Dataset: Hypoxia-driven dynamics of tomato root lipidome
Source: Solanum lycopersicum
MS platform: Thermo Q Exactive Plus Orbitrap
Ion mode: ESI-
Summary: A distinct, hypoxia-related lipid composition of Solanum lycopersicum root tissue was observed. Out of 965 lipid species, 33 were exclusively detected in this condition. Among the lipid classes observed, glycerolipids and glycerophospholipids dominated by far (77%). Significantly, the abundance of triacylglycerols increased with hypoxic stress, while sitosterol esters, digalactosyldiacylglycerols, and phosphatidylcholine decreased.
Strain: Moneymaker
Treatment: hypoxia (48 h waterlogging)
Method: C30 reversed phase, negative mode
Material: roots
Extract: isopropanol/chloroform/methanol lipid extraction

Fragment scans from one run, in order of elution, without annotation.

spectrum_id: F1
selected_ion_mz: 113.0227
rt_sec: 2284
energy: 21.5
peaks:
  68.9943: 100
  59.0488: 2

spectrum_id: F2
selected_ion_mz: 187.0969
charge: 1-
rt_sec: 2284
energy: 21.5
peaks:
  187.0969: 100
  125.0959: 55
  159.8928: 27
  158.8921: 22
  143.8977: 20
  142.8972: 15
  99.9244: 6
  126.0993: 4
  116.9272: 3
  125.0600: 3
  59.0124: 3
  115.9195: 3
  112.9838: 2
  143.0703: 1
  73.0851: 1

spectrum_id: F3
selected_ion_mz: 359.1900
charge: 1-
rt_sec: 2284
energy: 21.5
peaks:
  233.1665: 100
  112.9840: 88
  295.1812: 48
  159.9909: 27
  297.8605: 25
  236.1633: 25
  325.1241: 24
  169.1716: 23
  261.7542: 23
  234.9043: 22

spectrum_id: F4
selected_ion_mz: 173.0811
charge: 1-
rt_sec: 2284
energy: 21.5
peaks:
  173.0810: 100
  68.9748: 66
  111.0802: 60
  112.9842: 13
  156.8940: 9
  78.9532: 7
  129.0909: 7
  59.0122: 7
  127.1119: 5
  129.0544: 4
  129.8779: 4
  155.8861: 4
  76.9574: 4
  104.9522: 3
  121.0318: 3
  155.0703: 3
  75.0072: 2
  111.0434: 2
  67.9112: 2

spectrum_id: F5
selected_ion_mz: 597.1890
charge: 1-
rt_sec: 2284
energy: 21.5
peaks:
  158.9745: 100
  115.9195: 48
  100.9323: 16
  112.9843: 12
  415.0663: 3
  419.2561: 3
  82.9280: 2
  326.9790: 2
  173.9639: 2
  158.0523: 2

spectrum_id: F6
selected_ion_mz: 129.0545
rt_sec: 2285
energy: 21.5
peaks:
  70.9299: 100
  85.0281: 76
  61.9869: 30
  101.0234: 22
  129.0546: 22
  74.0447: 21

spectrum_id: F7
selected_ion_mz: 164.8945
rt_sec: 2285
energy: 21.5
peaks:
  164.8953: 100
  121.0284: 23
  71.0594: 11
  121.0648: 6
  121.0366: 4
  115.1115: 3
  109.0273: 3
  149.0079: 2
  57.8957: 2
  62.8855: 2
  97.0432: 2
  94.1017: 2

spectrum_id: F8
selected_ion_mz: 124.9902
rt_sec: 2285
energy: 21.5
peaks:
  96.9586: 100
  124.9902: 85
  71.1737: 24
  71.1684: 21
  71.1769: 16
  97.1929: 10

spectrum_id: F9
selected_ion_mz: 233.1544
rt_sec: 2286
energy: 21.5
peaks:
  233.1550: 100
  201.9401: 34
  200.9395: 25
  138.9989: 23
  159.8931: 9
  157.8842: 9
  188.9421: 8
  112.9843: 8
  158.8922: 7
  200.8651: 4
  158.8836: 3
  159.0652: 2
  137.0039: 2
  158.9305: 1
  83.0488: 1
  201.8636: 1
  116.9193: 1
  175.8880: 1
  51.0086: 1
  168.1711: 1
  121.1412: 1
  225.1969: 1

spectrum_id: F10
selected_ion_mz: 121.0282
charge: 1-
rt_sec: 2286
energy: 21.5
peaks:
  121.0282: 100
  70.4427: 18
  94.0285: 3
  64.4119: 2
  51.5516: 2
  66.3533: 2
  59.7265: 2
  64.2689: 2

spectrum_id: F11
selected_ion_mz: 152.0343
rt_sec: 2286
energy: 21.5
peaks:
  152.0342: 100
  122.0360: 5
  109.0280: 5
  108.0435: 4
  120.8953: 3

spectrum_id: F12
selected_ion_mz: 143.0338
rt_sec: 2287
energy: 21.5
peaks:
  99.0440: 100
  61.9866: 74

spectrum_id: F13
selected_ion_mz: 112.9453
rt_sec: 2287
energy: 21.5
peaks:
  68.9942: 100
  59.0488: 2

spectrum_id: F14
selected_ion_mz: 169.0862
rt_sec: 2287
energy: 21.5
peaks:
  125.0958: 100
  169.0862: 44
  71.0487: 10
  125.0595: 9
  97.0645: 7
  123.0803: 4
  69.0330: 4
  83.0483: 3
  148.0986: 3
  126.0988: 3
  63.0035: 2

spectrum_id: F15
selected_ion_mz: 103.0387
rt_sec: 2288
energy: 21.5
peaks:
  57.0331: 100
  103.0386: 25
  59.0487: 25
  59.0123: 7
  61.9868: 6

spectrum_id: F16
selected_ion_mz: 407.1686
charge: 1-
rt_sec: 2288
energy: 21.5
peaks:
  112.9842: 100
  68.9942: 7
  198.8460: 3
  374.1358: 3
  102.0816: 3
  260.8689: 2

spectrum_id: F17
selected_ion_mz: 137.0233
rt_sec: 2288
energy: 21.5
peaks:
  93.0331: 100
  137.0239: 85
  108.0200: 26
  93.0443: 19

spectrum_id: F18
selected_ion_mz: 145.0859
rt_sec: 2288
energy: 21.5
peaks:
  115.9195: 100
  101.0594: 47
  100.9322: 44
  83.0488: 42
  145.0859: 41
  70.9752: 18
  99.0803: 18
  70.9793: 12
  116.9199: 11
  116.9271: 7
  101.9326: 6
  85.1041: 5

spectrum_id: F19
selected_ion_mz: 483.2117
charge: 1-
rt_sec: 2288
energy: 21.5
peaks:
  158.9746: 100
  112.9841: 88
  100.9323: 21
  343.1066: 19
  318.1142: 17
  319.1556: 16
  222.7486: 16
  68.9613: 14

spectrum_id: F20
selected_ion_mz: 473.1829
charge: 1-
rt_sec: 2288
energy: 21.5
peaks:
  112.9843: 100
  68.9942: 12
  256.3214: 4
  344.3741: 4
  251.1100: 3
  333.3346: 3

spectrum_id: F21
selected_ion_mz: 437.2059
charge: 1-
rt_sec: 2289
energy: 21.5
peaks:
  112.9842: 100
  68.9943: 9

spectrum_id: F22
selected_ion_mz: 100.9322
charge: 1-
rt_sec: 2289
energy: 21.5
peaks:
  100.9322: 100
  57.0330: 3

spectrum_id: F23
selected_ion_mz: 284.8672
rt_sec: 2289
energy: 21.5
peaks:
  252.8771: 100
  112.9843: 11
  158.8896: 10
  284.8667: 4
  85.9434: 3
  109.9862: 3
  109.9426: 3
  196.0656: 3

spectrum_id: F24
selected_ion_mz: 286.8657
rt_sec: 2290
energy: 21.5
peaks:
  254.8755: 100
  112.9843: 29
  71.0277: 24
  160.8874: 9
  77.8774: 5
  58.9677: 4
  65.0935: 4

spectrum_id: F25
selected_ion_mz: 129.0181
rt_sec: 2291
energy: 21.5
peaks:
  85.0281: 100
  129.0179: 45
  101.0231: 33
  71.9045: 16
  95.9143: 15

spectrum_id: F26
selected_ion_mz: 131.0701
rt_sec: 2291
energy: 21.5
peaks:
  87.0437: 100
  131.0702: 78
  85.0643: 39
  113.9250: 25

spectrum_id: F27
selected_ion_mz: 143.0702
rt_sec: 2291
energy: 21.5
peaks:
  71.1708: 100
  71.1745: 51
  71.1648: 31
  71.8937: 30
  57.4250: 27
  73.5135: 24
  51.1101: 24
  109.5317: 24
  96.5476: 23

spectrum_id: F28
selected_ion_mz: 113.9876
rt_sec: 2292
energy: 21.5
peaks:
  68.9943: 100
  69.9976: 84
  113.9876: 17
  59.0487: 5
  57.0331: 4
  78.9643: 1

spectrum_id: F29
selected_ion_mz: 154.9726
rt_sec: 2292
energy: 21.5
peaks:
  112.9842: 100
  60.9856: 27
  68.9942: 18
  58.9899: 11
  111.0801: 3
  154.9730: 3
  111.0437: 2
  101.0368: 1
  83.0486: 1

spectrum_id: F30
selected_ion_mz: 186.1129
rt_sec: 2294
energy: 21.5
peaks:
  186.1128: 100
  125.0959: 55
  158.8921: 22
  142.8972: 14
  169.0859: 3
  112.9845: 2
  59.0124: 2
  143.0705: 2
  99.9245: 2
  66.0640: 1
  82.1089: 1

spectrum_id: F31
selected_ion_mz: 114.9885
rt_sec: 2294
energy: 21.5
peaks:
  68.9942: 100
  99.9245: 25
  114.9885: 10
  71.0125: 5
  63.0136: 3
  69.9974: 3

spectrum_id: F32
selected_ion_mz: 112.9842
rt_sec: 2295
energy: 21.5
peaks:
  68.9943: 100
  112.9843: 9
  69.0286: 4
  59.0488: 2
  69.0328: 1

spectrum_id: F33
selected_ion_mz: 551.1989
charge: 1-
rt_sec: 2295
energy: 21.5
peaks:
  112.9842: 100
  68.9942: 11

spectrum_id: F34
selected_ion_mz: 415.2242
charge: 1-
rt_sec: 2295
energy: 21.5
peaks:
  112.9842: 100
  295.2716: 56
  280.7695: 51
  408.8648: 49

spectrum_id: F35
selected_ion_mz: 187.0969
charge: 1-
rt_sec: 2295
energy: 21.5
peaks:
  187.0969: 100
  125.0959: 55
  159.8928: 27
  158.8921: 22
  143.8978: 21
  142.8973: 16
  99.9244: 5
  126.0992: 4
  115.9193: 3
  143.0700: 3
  169.0864: 2
  125.0596: 2
  112.9844: 2
  59.0124: 2
  116.9272: 1
  97.0646: 1
  100.9325: 1

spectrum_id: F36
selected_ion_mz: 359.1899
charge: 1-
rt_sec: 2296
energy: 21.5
peaks:
  70.9043: 100
  233.1662: 89
  112.9842: 56
  295.1807: 41
  70.9082: 28
  359.1873: 20
  107.1173: 18
  58.0012: 17
  181.9054: 16
  261.9178: 15

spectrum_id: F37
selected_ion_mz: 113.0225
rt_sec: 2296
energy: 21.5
peaks:
  68.9943: 100
  59.0487: 2
  57.0331: 1

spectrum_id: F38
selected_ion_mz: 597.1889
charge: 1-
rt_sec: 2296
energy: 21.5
peaks:
  158.9745: 100
  115.9194: 37
  112.9843: 14
  100.9321: 13
  392.6573: 3
  528.7012: 3
  191.1881: 2
  51.0564: 2
  196.0787: 2

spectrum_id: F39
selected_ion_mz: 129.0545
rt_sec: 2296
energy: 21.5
peaks:
  85.0280: 100
  101.0227: 43
  129.0538: 27
  61.9869: 27
  69.9516: 21

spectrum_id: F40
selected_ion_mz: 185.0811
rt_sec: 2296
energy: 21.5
peaks:
  156.8938: 100
  140.8988: 70
  185.0809: 49
  141.0910: 47
  125.0956: 17
  71.0125: 14
  71.0081: 10
  97.0644: 6
  123.0801: 6
  138.8892: 4
  141.0549: 4

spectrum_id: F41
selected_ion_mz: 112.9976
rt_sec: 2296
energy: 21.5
peaks:
  68.9943: 100
  59.0488: 2
  57.0331: 1

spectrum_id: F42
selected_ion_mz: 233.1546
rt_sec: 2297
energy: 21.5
peaks:
  233.1522: 100
  201.9402: 37
  200.9393: 37
  138.9987: 22
  158.8921: 11
  188.9426: 11
  157.8845: 10
  159.8930: 10
  112.9842: 8
  201.8648: 4
  200.8659: 4
  176.9414: 4
  158.8829: 3
  159.0658: 2
  189.9414: 2
  158.9310: 2
  144.9517: 2
  145.9230: 2
  101.9325: 1
  83.0489: 1
  116.9195: 1
  63.0848: 1

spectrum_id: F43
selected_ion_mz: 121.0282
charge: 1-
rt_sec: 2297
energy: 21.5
peaks:
  121.0282: 100
  70.4428: 16
  94.0281: 4
  93.0731: 2
  70.6568: 2
  79.2818: 2

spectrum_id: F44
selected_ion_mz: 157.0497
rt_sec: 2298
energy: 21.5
peaks:
  113.9249: 100
  113.0595: 66
  89.0229: 54
  98.9378: 41
  157.0498: 25
  85.0641: 9
  99.9245: 8
  95.0486: 8
  114.9498: 7
  113.0960: 7
  111.0082: 7
  54.8945: 5
  62.9508: 5

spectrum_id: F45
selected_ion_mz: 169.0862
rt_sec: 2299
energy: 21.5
peaks:
  125.0959: 100
  169.0862: 48
  97.0645: 10
  71.0487: 8
  125.0596: 8
  123.0801: 5
  55.0172: 3
  53.0496: 3
  150.9003: 3

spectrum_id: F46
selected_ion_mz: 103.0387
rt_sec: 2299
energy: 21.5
peaks:
  57.0331: 100
  59.0487: 20
  103.0385: 17
  59.0123: 8

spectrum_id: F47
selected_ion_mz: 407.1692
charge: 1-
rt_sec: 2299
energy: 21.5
peaks:
  112.9843: 100
  70.9047: 18
  68.9942: 7
  70.9088: 7
  135.8878: 4
  197.1182: 4
  265.9040: 4
  213.1723: 3
  179.1333: 3

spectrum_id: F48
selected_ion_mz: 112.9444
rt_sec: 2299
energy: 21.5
peaks:
  68.9943: 100
  59.0488: 2

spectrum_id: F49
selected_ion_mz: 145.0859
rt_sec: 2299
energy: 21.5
peaks:
  115.9194: 100
  83.0488: 42
  145.0860: 41
  101.0595: 37
  100.9322: 36
  99.0800: 25
  116.9194: 8
  99.0444: 5
  121.0745: 5

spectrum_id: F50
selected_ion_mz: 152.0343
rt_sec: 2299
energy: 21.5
peaks:
  152.0342: 100
  108.0443: 7
  109.0645: 4
  78.8843: 2
  61.0282: 2

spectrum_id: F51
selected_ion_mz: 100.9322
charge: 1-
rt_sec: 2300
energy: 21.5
peaks:
  100.9325: 100
  57.0331: 4

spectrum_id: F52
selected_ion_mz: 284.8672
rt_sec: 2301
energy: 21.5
peaks:
  252.8771: 100
  70.9747: 26
  112.9842: 23
  158.8892: 13
  59.0121: 5
  57.0795: 5
  130.0923: 5
  210.0246: 4
  101.0019: 4

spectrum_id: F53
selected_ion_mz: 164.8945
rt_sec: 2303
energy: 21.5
peaks:
  164.8948: 100
  121.0284: 15
  96.9587: 3
  93.0331: 3
  149.0090: 2
  97.0106: 2
  58.9776: 1

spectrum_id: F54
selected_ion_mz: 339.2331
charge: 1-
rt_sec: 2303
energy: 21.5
peaks:
  339.2330: 100
  163.1115: 4

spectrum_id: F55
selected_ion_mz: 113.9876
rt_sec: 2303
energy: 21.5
peaks:
  68.9943: 100
  69.9976: 84
  113.9876: 16
  97.9299: 9
  59.0487: 6
  57.0330: 3

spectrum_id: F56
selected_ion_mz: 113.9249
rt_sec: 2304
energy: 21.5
peaks:
  113.9249: 100
  68.9943: 81
  69.9976: 75
  97.9298: 15
  59.0487: 5
  57.0330: 2
  70.0281: 2

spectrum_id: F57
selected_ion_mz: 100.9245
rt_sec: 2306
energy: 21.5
peaks:
  100.9246: 100
  83.9295: 1

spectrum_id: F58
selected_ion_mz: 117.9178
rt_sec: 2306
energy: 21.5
peaks:
  99.9244: 100
  117.9179: 31
  100.9245: 23
  101.9226: 5

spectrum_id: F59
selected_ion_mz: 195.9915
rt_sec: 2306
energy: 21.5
peaks:
  195.9915: 100
  114.0184: 50
  80.9637: 26
  167.9957: 10
  112.9844: 7
  94.9252: 5
  150.9151: 3
  164.8955: 3
  152.0704: 2
  163.8889: 2
  102.9276: 2
  92.9275: 2
  145.8245: 2
  61.0822: 2
  67.9123: 2
  111.0201: 2

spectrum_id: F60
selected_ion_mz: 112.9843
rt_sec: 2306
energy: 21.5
peaks:
  68.9942: 100
  112.9843: 9
  59.0487: 1
